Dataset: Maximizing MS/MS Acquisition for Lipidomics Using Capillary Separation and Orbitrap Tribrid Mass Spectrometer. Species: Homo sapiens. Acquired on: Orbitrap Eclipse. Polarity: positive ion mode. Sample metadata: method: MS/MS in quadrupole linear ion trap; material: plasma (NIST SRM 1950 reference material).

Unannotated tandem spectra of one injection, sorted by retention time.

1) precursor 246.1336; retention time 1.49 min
+++ (>33%): m/z 114.9731,69.0720,161.9490
++ (8-33%): m/z 218.0230,109.0220,147.0680,82.9810,54.9811,161.0721,72.9011

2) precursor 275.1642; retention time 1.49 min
+++ (>33%): m/z 56.8911,107.0170,163.1131,123.0131,257.0560,177.1090,71.0011,135.0070,80.9271,109.0330

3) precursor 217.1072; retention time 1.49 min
+++ (>33%): m/z 94.9901,140.9940
++ (8-33%): m/z 77.0660,105.0520

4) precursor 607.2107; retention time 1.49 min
+++ (>33%): m/z 239.0520,225.9310,295.9481,221.1430,295.0641,449.4351,226.2370
++ (8-33%): m/z 225.0840,239.8740,299.0560

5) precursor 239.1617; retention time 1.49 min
+++ (>33%): m/z 222.1070,90.9530,72.9621
++ (8-33%): m/z 91.9750,158.1211,113.0570,56.9070,213.9961,213.0300,184.0370

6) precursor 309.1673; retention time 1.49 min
+++ (>33%): m/z 58.9781
++ (8-33%): m/z 122.9790,57.0031
+ (<8%): m/z 117.1340,90.9511

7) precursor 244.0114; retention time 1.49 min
+++ (>33%): m/z 83.0471,54.9361
++ (8-33%): m/z 73.0110,159.9300,216.0310,226.1770
+ (<8%): m/z 112.0440,129.9860,188.1250

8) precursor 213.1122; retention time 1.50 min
+++ (>33%): m/z 68.9820,56.9060,54.9251,99.0871
++ (8-33%): m/z 156.9420,109.0940,141.0480,121.0830,111.0700,82.9911

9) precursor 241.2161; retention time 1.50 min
+++ (>33%): m/z 56.9740,197.0220,223.0231,82.9540,97.1180,54.9891,105.1090,71.0840,95.0860,69.1021

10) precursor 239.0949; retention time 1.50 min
+++ (>33%): m/z 222.1741,91.0220,73.0310
++ (8-33%): m/z 82.0630,212.1470,85.1071,44.9070,104.9310,68.9881,89.0540

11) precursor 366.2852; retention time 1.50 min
+++ (>33%): m/z 101.0730,56.9571,58.8910
++ (8-33%): m/z 156.9851,87.8960,138.0760,330.0560,115.0650,347.9030,298.1790

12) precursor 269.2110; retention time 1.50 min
+++ (>33%): m/z 99.0920
++ (8-33%): m/z 54.9001
+ (<8%): m/z 56.9711,81.0970,68.9831,82.9810

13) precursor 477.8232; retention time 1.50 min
+++ (>33%): m/z 241.1090,302.0300,372.1320,356.0740,227.9291,297.8871,167.0160,299.9660,226.8930,222.0290

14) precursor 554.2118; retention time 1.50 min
+++ (>33%): m/z 222.9390,238.9640,298.9290,240.9771,371.1810,355.0521,221.0320,285.0611,225.1030,373.1350

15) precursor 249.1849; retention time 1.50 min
+++ (>33%): m/z 101.1100,232.0900,81.0200,78.9800,56.9011,161.1901
++ (8-33%): m/z 227.0431,91.0091,183.1501,59.0051

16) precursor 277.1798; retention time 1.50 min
+++ (>33%): m/z 59.9150
++ (8-33%): m/z 236.0791,56.9000,260.3201,133.0300,222.0050,108.1420,100.9500,259.9210,156.9590

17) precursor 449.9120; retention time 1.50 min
+++ (>33%): m/z 98.9410,210.9171
++ (8-33%): m/z 354.9780,208.8971,320.8180,73.0280,285.0041,338.2471,207.0710,213.1560

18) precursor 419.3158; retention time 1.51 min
+++ (>33%): m/z 171.0880,172.0430
++ (8-33%): m/z 71.0310,150.9581,148.9221,150.0271,207.0031,294.2851,56.8940,237.0100

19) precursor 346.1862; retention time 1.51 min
+++ (>33%): m/z 346.1810,99.0320,107.9320
++ (8-33%): m/z 223.0930,328.0650,87.0631,221.8901,141.0200,317.9711,168.8181

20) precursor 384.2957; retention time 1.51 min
+++ (>33%): m/z 58.9340,56.9330
++ (8-33%): m/z 294.1181,86.9970,96.9430,84.9690,249.7910,117.0910,114.0101,366.2140

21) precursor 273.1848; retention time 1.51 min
+++ (>33%): m/z 56.9770,254.1481,153.1150,124.9900,195.0311,236.9980,57.9491,111.1000,255.1070,219.2190

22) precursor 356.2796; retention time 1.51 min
+++ (>33%): m/z 286.0821,72.9930,91.0560,285.1190,92.0250
++ (8-33%): m/z 73.9431,56.9461,249.2020,269.8080
+ (<8%): m/z 161.0380

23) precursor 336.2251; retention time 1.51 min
+++ (>33%): m/z 86.9220,319.3961,318.9320,70.9530,170.9590,249.2351,261.0670,235.2660,56.9420,58.9511

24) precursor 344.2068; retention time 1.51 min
+++ (>33%): m/z 326.9871
++ (8-33%): m/z 291.3101,162.9610,57.0120,91.0640,105.0131,309.1720,185.1461,72.9910,69.1020

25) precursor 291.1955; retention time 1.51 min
+++ (>33%): m/z 56.9440,121.0480,213.0831,179.0881,196.9220,105.0430
++ (8-33%): m/z 273.0610,245.2110,95.0000,71.0311

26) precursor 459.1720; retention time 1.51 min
+++ (>33%): m/z 300.1480,226.0490,239.1420,225.1330,167.0491,148.8690,240.0540,221.0981
++ (8-33%): m/z 90.9770,370.0900

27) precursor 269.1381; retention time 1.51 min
+++ (>33%): m/z 98.9840,158.0050,100.0070,71.0010,54.9300,56.9481
++ (8-33%): m/z 81.0130,121.0950,242.0070,88.0950

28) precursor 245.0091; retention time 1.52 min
+++ (>33%): m/z 114.9641,54.9700
++ (8-33%): m/z 97.0290,111.0710,161.8910,218.0550,83.0101,100.9680,99.1320,129.0401

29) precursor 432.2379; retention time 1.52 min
+++ (>33%): m/z 119.0910,135.0771
++ (8-33%): m/z 98.8980,413.9180,361.9451,129.1470,72.9460,343.9361
+ (<8%): m/z 133.0181,332.0540

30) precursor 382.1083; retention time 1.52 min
+++ (>33%): m/z 240.8951,364.1501,100.9640,115.0610
++ (8-33%): m/z 58.9240,294.9240,337.0150,300.0130,286.2030,324.7681

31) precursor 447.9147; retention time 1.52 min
+++ (>33%): m/z 98.9670,209.0270,361.9790,210.8571,320.9670,360.9341
++ (8-33%): m/z 318.8820,90.9930,343.9051,74.9560

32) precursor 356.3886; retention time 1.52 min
+++ (>33%): m/z 285.8580,91.1100,73.0030,57.0071,286.2511,269.9620
++ (8-33%): m/z 92.0560,249.1520,321.2050,74.0550

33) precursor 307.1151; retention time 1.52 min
+++ (>33%): m/z 121.0660,213.0830
++ (8-33%): m/z 90.9510,148.9200,58.9771,289.0880
+ (<8%): m/z 105.0840,57.0021,141.1201,99.1240

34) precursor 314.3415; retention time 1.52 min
+++ (>33%): m/z 91.0711,225.1140,92.0281,54.9001,148.9980
++ (8-33%): m/z 150.0040,81.0411
+ (<8%): m/z 99.0981

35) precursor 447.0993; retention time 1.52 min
+++ (>33%): m/z 148.9591,360.8380
++ (8-33%): m/z 71.0710,85.0891,166.9550,57.0390,73.0470,91.0711,99.0090,225.0140

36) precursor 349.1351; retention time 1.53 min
+++ (>33%): m/z 147.0290,228.9370,148.9361
++ (8-33%): m/z 331.1570,246.9931,98.9840,68.9320,194.8351,261.1741,289.0920

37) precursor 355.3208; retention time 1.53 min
+++ (>33%): m/z 285.0320,73.0660,91.0880
++ (8-33%): m/z 268.9250
+ (<8%): m/z 74.9870,84.9860

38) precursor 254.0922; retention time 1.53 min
+++ (>33%): m/z 95.0561,235.9880,86.9700,198.0060,56.9881,108.9900,69.0891,171.9841,161.1610,197.0451

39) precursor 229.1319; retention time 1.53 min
+++ (>33%): m/z 100.1060,201.9990,101.0881,108.9360,212.1100,108.0761,148.0240
++ (8-33%): m/z 54.9971,188.0320,69.0120

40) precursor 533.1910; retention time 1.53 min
+++ (>33%): m/z 225.1111,240.1800,226.1200,238.9421,300.0840,166.9331,222.0201,299.0610,220.9891,148.9590

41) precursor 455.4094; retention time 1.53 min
+++ (>33%): m/z 230.9390,167.0691,293.1161,336.9581,149.0740,394.9980,397.1141,374.1340,56.9250,307.2121

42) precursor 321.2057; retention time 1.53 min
+++ (>33%): m/z 321.2030,98.9210
++ (8-33%): m/z 120.9930,163.0451,148.9520,303.1871,69.0080,122.9570,109.0200,83.0810

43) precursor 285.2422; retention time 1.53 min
+++ (>33%): m/z 142.0200,99.1250,144.0450,143.0780,88.0401,159.8490,56.9250,54.9991
++ (8-33%): m/z 268.9451,215.9400

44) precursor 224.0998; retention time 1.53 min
+++ (>33%): m/z 149.9651,100.0080
++ (8-33%): m/z 155.8420,92.9020,149.0910,178.0530,91.0350,72.9800,168.0190,73.9770

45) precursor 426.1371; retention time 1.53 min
+++ (>33%): m/z 228.9161,271.0040,100.9690,268.3280
++ (8-33%): m/z 210.1101,348.9910,229.2911,291.8911,99.9781,230.9351

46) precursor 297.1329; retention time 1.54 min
+++ (>33%): m/z 227.0441,54.9670
++ (8-33%): m/z 90.9360,225.1570,282.9570,228.9751,81.0290,72.9990,226.0440,224.8310

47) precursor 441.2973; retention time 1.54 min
+++ (>33%): m/z 99.0090,352.1241

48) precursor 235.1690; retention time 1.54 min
+++ (>33%): m/z 58.9691,220.0100,57.0341,95.0020,105.0821,177.0880,163.1781,179.0940,93.0480,68.9920

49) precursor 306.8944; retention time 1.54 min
+++ (>33%): m/z 121.0450,213.0360
++ (8-33%): m/z 90.8870,58.9090,136.9930,247.0510
+ (<8%): m/z 289.0421,99.0170,149.0231,85.0671

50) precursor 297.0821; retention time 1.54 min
+++ (>33%): m/z 227.8980,226.9570,226.0651,283.9490,228.2650,54.9391,90.9631,282.0370,87.0010
++ (8-33%): m/z 98.9270

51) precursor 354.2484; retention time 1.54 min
+++ (>33%): m/z 86.9621,58.9880
++ (8-33%): m/z 102.9970,70.9670,101.0331,174.9841,56.9580,282.0420,99.0200,280.2640

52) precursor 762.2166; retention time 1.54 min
+++ (>33%): m/z 416.9090,303.1171,300.2391,301.1930,355.0860,300.8790,648.3950,449.5220,357.0451,552.0910

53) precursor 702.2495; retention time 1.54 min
+++ (>33%): m/z 224.9420,299.0681,222.9930,301.0180,226.2190,240.8570,242.2050,297.2641,283.0991,226.9790

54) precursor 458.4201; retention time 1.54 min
+++ (>33%): m/z 126.9570,210.1220,444.2680,396.3670,203.1020,234.2781
++ (8-33%): m/z 224.8600,175.1470,207.0120,440.0361

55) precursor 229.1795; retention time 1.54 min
+++ (>33%): m/z 100.0670
++ (8-33%): m/z 108.0830,69.0471,114.0440
+ (<8%): m/z 54.8951,115.0900,88.0281,151.1071

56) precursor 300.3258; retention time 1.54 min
+++ (>33%): m/z 56.9670,86.0100,281.9600,123.0490,247.2700
++ (8-33%): m/z 88.9591,133.0030,85.1180,168.9351,265.2820

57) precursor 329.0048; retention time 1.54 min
+++ (>33%): m/z 91.0230,148.9910,98.9650
++ (8-33%): m/z 57.0341,241.1090,223.1230,173.0880,267.0451
+ (<8%): m/z 238.9580,81.0091

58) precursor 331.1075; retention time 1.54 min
+++ (>33%): m/z 98.9700
++ (8-33%): m/z 108.0170,229.0001,91.0351,270.9660
+ (<8%): m/z 313.1470,202.9400,176.9211,214.8191

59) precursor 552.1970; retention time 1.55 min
+++ (>33%): m/z 239.0510,240.9391,221.0680,371.1880,223.0990,224.9800,297.0760
++ (8-33%): m/z 301.0500,227.0610,239.9230

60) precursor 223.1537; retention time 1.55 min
+++ (>33%): m/z 148.9651
++ (8-33%): m/z 91.0721,73.0781
+ (<8%): m/z 93.0920,74.9701,209.0470,205.0220

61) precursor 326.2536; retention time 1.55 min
+++ (>33%): m/z 58.9640
++ (8-33%): m/z 56.9761,121.1540,71.0021,85.0810,117.0590,183.1770,89.0410,88.0941,245.1291

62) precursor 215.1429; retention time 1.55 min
+++ (>33%): m/z 215.1450,121.0431,100.0640
++ (8-33%): m/z 123.1421,69.0910,128.0551,180.1570,81.0650,56.9370,159.0300

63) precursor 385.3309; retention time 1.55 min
+++ (>33%): m/z 225.0060,239.0910,221.0510
++ (8-33%): m/z 299.0291,98.9960,91.0300,149.0081,73.0480,227.0070,166.9770

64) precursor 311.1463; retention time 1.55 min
+++ (>33%): m/z 239.0661,221.0721,224.9790
++ (8-33%): m/z 91.0840,72.9850,57.0510
+ (<8%): m/z 227.1160,293.1690

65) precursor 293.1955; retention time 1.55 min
+++ (>33%): m/z 171.1020,156.9710,101.0091,161.0380,238.1341,221.0590,202.8790,56.9410,175.1520,164.1821

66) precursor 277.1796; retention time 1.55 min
+++ (>33%): m/z 149.9830,148.9991
++ (8-33%): m/z 57.0051,207.1241,58.9690
+ (<8%): m/z 101.0010,57.9510,262.1471

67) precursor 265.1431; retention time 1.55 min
+++ (>33%): m/z 176.9361,148.9490,247.2030,94.9620,58.8870,57.0051,218.8741,109.0090,107.0121,123.0290

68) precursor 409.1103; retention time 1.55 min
+++ (>33%): m/z 272.0390,229.2010,228.8670,247.0501,85.0640,382.9180,173.1390,230.0180
++ (8-33%): m/z 312.2500,346.2740

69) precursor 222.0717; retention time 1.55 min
+++ (>33%): m/z 73.0270,91.0431,203.9750,92.0441,73.9871
++ (8-33%): m/z 95.0871,96.0230,87.0380
+ (<8%): m/z 193.9081,165.9110

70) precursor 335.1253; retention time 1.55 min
+++ (>33%): m/z 148.9770,319.3430,141.0870,85.1111,276.3221,194.9461
++ (8-33%): m/z 246.0621,86.0860,225.1160,241.1221

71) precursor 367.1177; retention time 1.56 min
+++ (>33%): m/z 244.0210,226.0670
++ (8-33%): m/z 58.9440,85.0351
+ (<8%): m/z 261.9771,349.1530,80.9710,262.2991,306.0861,164.9931

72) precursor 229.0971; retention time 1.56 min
+++ (>33%): m/z 100.0780
++ (8-33%): m/z 69.0061,114.0940,108.0820,115.0281,54.9061
+ (<8%): m/z 88.0810,151.0210,83.0441

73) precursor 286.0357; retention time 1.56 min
+++ (>33%): m/z 218.9820,145.0260,162.9141,56.9580,269.8250,217.0531,244.9660,143.0011,98.9790,262.8560

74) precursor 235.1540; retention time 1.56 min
+++ (>33%): m/z 56.9291,179.0750
++ (8-33%): m/z 123.0470,95.0840
+ (<8%): m/z 217.0630,175.1100,101.0850,218.0730,156.0810

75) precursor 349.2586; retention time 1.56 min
+++ (>33%): m/z 146.9441,228.9880,56.9610
++ (8-33%): m/z 149.0090,99.0331,285.1891,331.3270,99.9620,70.9510,121.0221

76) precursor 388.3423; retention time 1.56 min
+++ (>33%): m/z 129.0630,147.1020,110.9901
++ (8-33%): m/z 71.0361,100.9251,228.1140,355.0700,226.9130,241.1490
+ (<8%): m/z 56.9221

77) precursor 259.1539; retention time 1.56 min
+++ (>33%): m/z 214.9750,110.9911,158.9861,241.1060,101.0870,128.9940,147.0851,99.0111
++ (8-33%): m/z 198.9830,157.0551

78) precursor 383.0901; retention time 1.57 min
+++ (>33%): m/z 241.9570,215.9921
++ (8-33%): m/z 327.1981,240.9571,260.0581,242.7471,121.0580,306.7771,314.7861,263.2710

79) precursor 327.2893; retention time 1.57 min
+++ (>33%): m/z 98.9970
++ (8-33%): m/z 233.0240,153.0670,174.9600,251.1140,57.0531,67.0130,95.1060
+ (<8%): m/z 229.1100,214.9330

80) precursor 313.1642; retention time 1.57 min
+++ (>33%): m/z 225.1100,91.0161,54.9040,91.9840,81.0301,149.0150
++ (8-33%): m/z 149.9651,99.0270
+ (<8%): m/z 78.9461,152.9921

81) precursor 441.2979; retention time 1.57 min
+++ (>33%): m/z 98.9810
++ (8-33%): m/z 100.0640,58.9750,353.1160,117.0250
+ (<8%): m/z 356.7050,352.1190,233.9210

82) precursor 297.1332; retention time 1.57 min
+++ (>33%): m/z 228.0361,54.9200,226.9820,99.0470,80.9641,226.0301
++ (8-33%): m/z 73.1080,73.9180,182.0990,78.9370

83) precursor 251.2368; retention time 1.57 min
+++ (>33%): m/z 58.9431
++ (8-33%): m/z 149.0260,99.0061,56.9721,95.0760,233.2280
+ (<8%): m/z 119.8930,153.0400,232.8540,105.0340

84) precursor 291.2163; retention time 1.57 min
+++ (>33%): m/z 121.0321,273.1031,58.9081,196.9950
++ (8-33%): m/z 245.1560,81.0540,105.0791,96.9150,101.0190,160.9171

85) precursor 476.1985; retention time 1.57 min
+++ (>33%): m/z 372.0440,240.0020,226.9180,298.9680,241.0440,239.0631,224.0270,297.1750,166.9541,169.0750

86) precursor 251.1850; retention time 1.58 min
+++ (>33%): m/z 58.9960,59.9550,235.2441
++ (8-33%): m/z 56.9940,101.0250,196.2180,234.1960,229.0780,224.1780,99.0640

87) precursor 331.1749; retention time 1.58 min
+++ (>33%): m/z 99.0421
++ (8-33%): m/z 108.0280,229.0410,117.1601
+ (<8%): m/z 54.9230,149.0091,81.0200,91.9620

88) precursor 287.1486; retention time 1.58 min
+++ (>33%): m/z 99.0960,69.0061,111.1010
++ (8-33%): m/z 269.0070,55.0000,64.9820,73.0310,83.0391,57.0040,81.1131

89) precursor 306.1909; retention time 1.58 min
+++ (>33%): m/z 99.1271
++ (8-33%): m/z 163.9780,165.0320,73.0540,88.0720
+ (<8%): m/z 54.9330,244.0811,235.2251,68.9220

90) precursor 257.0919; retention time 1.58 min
+++ (>33%): m/z 108.0151,142.0210,56.9560,136.0020,239.0890
++ (8-33%): m/z 54.9620,71.0720,95.0210,85.1190,210.9921

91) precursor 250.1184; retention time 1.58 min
+++ (>33%): m/z 81.1031,57.0100,101.0230,231.9730,162.0901,194.1300,88.0930,203.9210,232.2960,91.0181

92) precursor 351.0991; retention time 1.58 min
+++ (>33%): m/z 101.0900,228.0670
++ (8-33%): m/z 333.2240,56.9440,218.0231,164.0061,90.9960,205.1381,83.1160,121.1020

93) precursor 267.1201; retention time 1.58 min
+++ (>33%): m/z 249.1091,56.9890,84.9531,95.0140,98.9641,137.1610,55.0020,159.0421,123.1200,149.0381

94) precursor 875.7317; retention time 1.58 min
+++ (>33%): m/z 449.4170
++ (8-33%): m/z 666.7601,449.0020
+ (<8%): m/z 765.0770,89.9601,246.8670,654.9440,442.8961,562.1090,699.6070

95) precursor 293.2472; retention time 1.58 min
+++ (>33%): m/z 101.0191
++ (8-33%): m/z 149.1180,58.9450,123.1090
+ (<8%): m/z 177.2250,209.1381,275.2210,56.9410,195.2400,181.0190

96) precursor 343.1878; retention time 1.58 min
+++ (>33%): m/z 220.0141,163.0560,90.9641,73.0380,105.0501,202.0980
++ (8-33%): m/z 325.1221,326.9971,99.0230,92.9840

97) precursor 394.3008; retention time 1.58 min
+++ (>33%): m/z 376.0130,56.9600,150.1471,280.1151,358.1371,110.9951,312.2050,359.2660,185.1290,373.1581

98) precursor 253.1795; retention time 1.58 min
+++ (>33%): m/z 56.9850,95.0820,236.2111,180.0341,226.0580,198.0590,100.0531,57.9800,141.0241,161.9951

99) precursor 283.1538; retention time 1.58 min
+++ (>33%): m/z 142.0641,88.1100
++ (8-33%): m/z 54.9160

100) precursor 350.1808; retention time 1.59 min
+++ (>33%): m/z 209.0470,147.0111,99.0321,148.0280,332.2321,170.9520,133.0660,166.9201,228.9631,218.1720
